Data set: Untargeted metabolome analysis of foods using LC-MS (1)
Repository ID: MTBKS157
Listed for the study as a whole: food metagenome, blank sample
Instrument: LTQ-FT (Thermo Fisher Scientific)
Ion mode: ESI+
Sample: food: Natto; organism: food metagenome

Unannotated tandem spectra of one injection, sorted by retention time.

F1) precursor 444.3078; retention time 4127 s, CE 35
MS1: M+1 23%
301.3320   0.23
302.3644   0.03
327.3175   0.54
328.2899   0.10
398.3020   0.23
399.3916   0.06
426.2816   1.00
427.3223   0.19

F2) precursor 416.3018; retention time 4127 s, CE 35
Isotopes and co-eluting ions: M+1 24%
362.6755   0.03
363.3394   0.05
380.3382   0.07
381.3452   0.47
398.3090   0.21
399.3234   1.00

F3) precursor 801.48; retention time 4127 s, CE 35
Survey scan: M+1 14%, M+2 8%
257.8912   0.28
301.0565   0.07
329.0245   0.03
383.4521   0.10
423.3396   0.40
424.6655   0.10
426.4504   0.24
437.6624   0.03
443.4403   0.53
444.2531   0.14
445.4824   0.10
451.4502   0.03
523.6173   0.02
557.2130   0.04
582.7473   0.62
584.3333   0.25
585.5072   0.40
586.6267   0.10
600.7610   0.79
601.6116   0.50
602.3741   0.58
603.3257   1.00
619.6030   0.03
621.2139   0.26
637.9874   0.12
655.3956   0.10
664.2997   0.06
707.7178   0.10

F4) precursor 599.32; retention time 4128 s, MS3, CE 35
177.1343   0.02
203.0944   0.04
214.9785   0.04
217.2229   0.03
218.9587   0.03
229.3208   0.02
231.1638   0.03
245.1734   0.03
255.4135   0.02
269.3976   0.02
273.1947   0.03
281.2468   0.02
329.1025   0.02
351.2903   0.08
365.2214   0.05
367.4067   0.02
377.2371   0.03
379.3472   0.03
383.3963   0.03
393.3792   0.02
405.3050   0.18
417.1563   0.02
421.3716   0.03
423.3842   0.49
435.1578   0.03
441.3533   0.35
545.7223   0.02
581.4351   1.00

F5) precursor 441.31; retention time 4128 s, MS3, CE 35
189.2913   0.02
191.1199   0.04
195.0073   0.03
202.9677   0.03
215.2225   0.06
217.3096   0.11
229.0959   0.04
231.5541   0.02
233.0345   0.02
235.2607   0.04
247.1123   0.11
259.0623   0.04
261.1201   0.04
267.2809   0.02
273.1204   0.03
283.1324   0.03
301.3253   0.03
327.1625   0.05
383.3803   0.04
393.6920   0.02
405.4172   0.11
411.2832   0.03
423.4479   1.00

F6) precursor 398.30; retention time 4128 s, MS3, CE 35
279.2614   0.02
352.3340   0.02
362.3567   0.07
380.3463   1.00

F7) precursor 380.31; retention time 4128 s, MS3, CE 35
118.2026   0.03
119.9097   0.09
132.9590   0.02
162.9613   0.02
173.0923   0.03
204.9882   0.02
208.1816   0.11
222.0434   0.06
224.2346   0.05
226.0909   0.06
236.2274   0.03
240.2109   0.04
243.3273   0.15
254.2076   0.10
255.3640   0.03
261.2646   0.41
279.2430   0.43
295.9203   0.03
316.3012   0.06
334.4498   0.59
336.3425   0.03
344.4692   0.03
350.5264   0.06
352.3459   0.24
362.3693   1.00

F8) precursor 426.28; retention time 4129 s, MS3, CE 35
240.1526   0.02
268.2068   0.08
286.1947   0.73
327.3386   0.08
380.3199   0.35
398.2444   1.00
408.2888   0.09

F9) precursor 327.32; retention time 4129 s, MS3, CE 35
98.0399   0.15
143.1181   0.05
187.0845   1.00
237.2472   0.14
255.2516   0.89
309.1193   0.02

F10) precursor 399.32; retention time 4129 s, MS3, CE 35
280.2856   0.02
363.3857   0.07
381.4050   1.00

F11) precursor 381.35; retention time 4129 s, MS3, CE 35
120.0027   0.05
149.0216   0.04
150.1656   0.03
161.1964   0.02
163.1066   0.03
168.1249   0.03
179.4789   0.04
186.8812   0.02
209.0698   0.04
223.1564   0.03
226.3670   0.04
244.2829   0.12
252.2514   0.08
255.3397   0.05
261.4789   0.11
262.3414   0.27
279.2586   0.06
280.2657   0.09
309.4598   0.02
335.3504   0.66
337.4282   0.06
351.4999   0.11
352.6226   0.04
353.4208   0.12
363.3553   1.00

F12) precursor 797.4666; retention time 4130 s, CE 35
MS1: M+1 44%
247.1719   0.02
339.9127   0.03
365.3046   0.06
405.4306   0.02
407.3574   0.07
423.3770   0.24
424.4080   0.25
441.2641   0.17
442.4015   0.45
443.4786   0.29
578.3540   0.03
581.4745   0.03
582.9594   0.16
583.6420   0.05
599.4068   0.14
600.4275   0.29
601.4208   1.00
617.4888   0.05
618.5139   0.06
619.2155   0.16
637.1619   0.02

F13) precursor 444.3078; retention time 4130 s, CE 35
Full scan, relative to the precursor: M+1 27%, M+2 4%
301.3053   0.22
327.2747   0.57
328.3695   0.14
398.2959   0.25
399.3048   0.10
426.2635   1.00
427.2885   0.34

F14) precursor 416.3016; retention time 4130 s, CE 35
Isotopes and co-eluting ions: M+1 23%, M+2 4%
305.2416   0.02
363.1695   0.07
380.4024   0.05
381.3331   0.55
399.2962   1.00

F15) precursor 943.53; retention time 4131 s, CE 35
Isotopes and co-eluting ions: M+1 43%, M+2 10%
441.3306   0.15
453.2826   0.12
504.0211   0.65
524.2947   0.17
542.1198   0.11
567.4064   0.25
598.5058   0.33
617.3718   0.43
668.7281   0.29
692.8906   0.38
712.4297   0.14
713.5302   0.14
760.7250   0.16
781.0598   0.37
789.9767   0.28
811.7377   0.25
825.6896   0.16
826.5637   0.23
861.5107   0.10
881.0711   1.00
892.8895   0.20
895.0270   0.42
897.5665   0.13
898.7963   0.14
900.2059   0.16
920.8770   0.14
925.7363   0.86
934.0329   0.42

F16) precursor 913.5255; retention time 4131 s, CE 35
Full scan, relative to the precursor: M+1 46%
355.0634   0.25
381.1339   0.14
382.2231   0.12
410.3180   0.13
426.2220   1.00
456.4672   0.11
498.1730   0.16
581.4924   0.18
649.8932   0.18
664.5930   0.31
683.7147   0.14
709.0779   0.12
727.5255   0.13
752.8528   0.51
754.3250   0.14
769.8228   0.11
771.1768   0.50
772.1857   0.15
778.4041   0.13
782.7442   0.49
796.1933   0.11
802.3597   0.10
825.1002   0.11
867.0196   0.23
869.1860   0.83
870.0237   0.15
895.4738   0.30
902.4831   0.11

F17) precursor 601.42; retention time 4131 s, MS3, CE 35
187.1583   0.16
218.1925   0.14
244.1966   0.20
310.2377   0.04
351.2693   0.07
353.3143   0.04
365.4140   0.24
368.3469   0.06
370.5181   0.05
407.4903   0.08
423.4355   0.10
424.7077   0.47
425.4515   0.21
434.4816   0.13
441.3596   0.11
442.5903   0.20
443.4240   0.33
547.6540   0.05
581.9894   0.23
583.4281   1.00

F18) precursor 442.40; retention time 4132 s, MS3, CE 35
216.1982   0.13
217.2320   0.08
220.2055   0.06
231.3327   0.17
349.5506   0.09
383.3937   0.34
424.4016   1.00

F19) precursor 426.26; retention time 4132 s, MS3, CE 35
268.2111   0.12
286.2367   0.71
327.3411   0.05
380.2924   0.34
398.3210   1.00
408.2183   0.09

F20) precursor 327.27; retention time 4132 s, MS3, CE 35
98.0275   0.15
143.0251   0.07
172.1358   0.03
187.0296   1.00
237.2078   0.15
255.2490   0.83

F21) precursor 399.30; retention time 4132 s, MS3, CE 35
280.2407   0.02
353.3993   0.03
363.3503   0.09
381.3689   1.00

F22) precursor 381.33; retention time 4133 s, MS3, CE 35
150.8748   0.02
166.0396   0.03
180.2309   0.03
181.0186   0.04
188.0364   0.02
206.1736   0.05
208.1827   0.02
209.2559   0.03
222.1349   0.09
226.0764   0.03
227.2694   0.03
229.1682   0.03
241.2989   0.08
243.8237   0.26
251.2312   0.03
259.1766   0.03
261.3683   0.15
262.3015   0.39
279.1516   0.08
280.2292   0.28
299.1984   0.03
334.3227   0.04
335.4593   0.90
337.4200   0.06
345.5669   0.04
351.8056   0.04
353.3102   0.36
363.2714   1.00

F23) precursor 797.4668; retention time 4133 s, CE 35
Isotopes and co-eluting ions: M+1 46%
352.0310   0.02
365.4038   0.02
366.2379   0.04
367.0590   0.03
380.0532   0.02
385.0436   0.03
421.4230   0.02
423.3989   0.07
424.4222   0.18
425.3549   0.21
441.3356   0.12
442.3505   0.34
443.4374   0.29
458.8208   0.03
581.5151   0.05
582.5397   0.04
583.4684   0.23
599.1751   0.16
600.2141   0.41
601.3974   1.00
617.9913   0.03
618.9869   0.08

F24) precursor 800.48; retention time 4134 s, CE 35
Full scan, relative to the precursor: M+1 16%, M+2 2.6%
331.1785   0.08
341.0725   0.14
369.2497   0.18
424.1648   0.45
425.2787   0.15
426.4424   0.15
442.5211   0.21
443.3597   0.16
444.7024   0.23
569.2824   0.09
582.6300   0.32
599.6528   0.18
601.3251   0.49
602.3834   0.95
618.4046   0.51
653.3784   0.19
654.1783   0.57
663.2691   0.13
669.4596   0.16
682.5143   0.40
684.6173   0.18
685.3666   0.13
699.4680   0.16
724.8664   0.29
733.2280   0.54
759.6061   0.24
782.7184   1.00
789.3964   0.73

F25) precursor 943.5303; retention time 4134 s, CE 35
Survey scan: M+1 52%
516.5651   0.07
556.4859   0.10
596.3152   0.41
599.4770   0.27
605.1518   0.07
617.2133   0.25
666.6627   0.09
676.5321   0.13
700.5281   0.18
701.4852   0.16
730.6224   0.08
732.9427   0.14
757.1720   0.16
760.2608   0.58
761.1652   0.35
797.4562   0.56
800.9838   0.42
815.1176   0.47
842.0305   0.08
860.4445   0.19
877.6945   0.34
899.8777   0.24
900.7906   0.23
902.8532   1.00
907.2454   0.20
908.6063   0.10
911.5590   0.23
926.8057   0.61

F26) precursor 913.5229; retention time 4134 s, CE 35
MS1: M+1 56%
355.2373   0.09
382.2640   0.13
407.1776   0.08
410.4407   0.14
426.3249   1.00
455.1208   0.12
498.1146   0.24
603.2769   0.10
621.4476   0.15
660.0287   0.20
710.0497   0.14
712.8479   0.09
726.8587   0.15
728.1978   0.10
764.4618   0.16
766.6644   0.13
770.3796   0.10
771.1887   0.09
789.0923   0.42
796.4676   0.12
813.2974   0.15
842.6378   0.23
862.6219   0.14
867.6641   0.13
869.3605   0.74
881.8768   0.14
895.3927   0.79
896.5607   0.09

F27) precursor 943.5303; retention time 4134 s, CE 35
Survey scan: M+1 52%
383.4685   1.00
398.3521   0.56
412.0231   0.41
474.6576   0.49
507.4504   0.29
543.0128   0.58
559.0929   0.56
600.3893   0.37
609.9387   0.85
657.5244   0.36
668.7318   0.84
675.4457   0.46
742.3583   0.34
797.7678   0.99
812.1579   0.91
813.1319   0.44
814.1630   0.30
817.6758   0.36
824.8659   0.36
830.3874   0.83
831.4386   0.28
864.2280   0.35
900.0328   0.50
911.1420   0.48
916.9446   0.30
921.5090   0.34
925.4973   0.58
926.5717   0.80

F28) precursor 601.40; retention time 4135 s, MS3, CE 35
192.3137   0.11
208.2958   0.06
219.0298   0.13
222.0328   0.25
235.3360   0.17
248.2665   0.13
250.6402   0.13
256.3976   0.28
257.1547   0.09
291.3521   0.11
343.1116   0.09
362.3734   0.13
380.2219   0.09
399.4099   0.14
404.6726   0.06
406.4108   0.51
407.3286   0.40
419.1321   0.21
423.8268   0.08
425.4529   0.32
441.3719   0.18
443.6224   0.11
446.4090   0.10
447.3555   0.16
488.1425   0.06
490.3653   0.06
565.2315   0.07
583.3380   1.00

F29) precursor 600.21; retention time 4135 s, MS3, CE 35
176.4270   0.20
233.9781   0.23
424.7317   0.57
440.8751   0.12
441.5308   0.90
442.4620   0.43
582.4832   1.00

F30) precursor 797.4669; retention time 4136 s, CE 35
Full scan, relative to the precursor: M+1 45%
320.6968   0.02
366.7885   0.04
381.3636   0.04
403.8569   0.04
405.2264   0.04
407.3282   0.10
423.1785   0.14
424.4694   0.34
425.3861   0.32
441.2922   0.25
442.2187   0.34
443.3113   0.39
459.2833   0.02
581.3832   0.05
582.3790   0.05
583.5118   0.22
599.4462   0.14
600.5815   0.39
601.3981   1.00
617.4465   0.02
618.2969   0.07
619.2274   0.12
726.4317   0.03
